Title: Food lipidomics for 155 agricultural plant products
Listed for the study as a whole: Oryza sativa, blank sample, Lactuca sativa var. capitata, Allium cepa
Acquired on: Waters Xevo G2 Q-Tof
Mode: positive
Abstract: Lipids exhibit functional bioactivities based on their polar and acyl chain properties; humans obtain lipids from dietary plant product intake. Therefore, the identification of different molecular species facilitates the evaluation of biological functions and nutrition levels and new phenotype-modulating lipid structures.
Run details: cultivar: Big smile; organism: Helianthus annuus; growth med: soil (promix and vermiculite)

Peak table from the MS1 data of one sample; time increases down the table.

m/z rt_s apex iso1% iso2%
170.130 692 9.8e2 - -
893.546 692 6.2e2 - -
695.463 692 6.5e2 - -
714.507 692 1.2e3 - -
718.522 692 3.8e2 - -
118.084 692 3.5e2 - -
722.779 693 5.5e2 - -
128.109 693 4.0e2 - -
149.931 693 1.1e3 - -
241.202 693 4.5e2 - -
1033.764 693 3.4e2 - -
188.961 693 6.3e2 - -
167.036 693 4.4e2 - -
577.517 693 4.1e2 - -
139.125 693 3.5e2 - -
129.103 693 5.2e2 - -
715.510 693 4.9e2 - -
944.882 693 4.9e2 - -
722.751 693 3.2e2 - -
872.579 694 5.8e2 - -
710.467 694 4.6e2 - -
111.093 694 5.3e2 - -
871.538 694 3.9e2 - -
943.885 695 4.9e2 - -
894.549 695 4.8e2 - -
758.563 695 3.6e2 - -
190.959 695 7.4e2 - -
715.506 695 5.5e2 - -
880.864 696 9.6e2 - -
722.786 696 5.1e2 - -
691.509 696 5.3e2 - -
921.896 696 4.0e2 - -
756.550 696 3.3e2 - -
697.473 696 3.5e2 - -
692.527 696 3.2e2 - -
536.431 697 4.7e2 - -
183.146 697 3.6e2 - -
338.339 697 3.4e2 - -
713.496 697 3.5e2 - -
188.957 698 8.8e2 - -
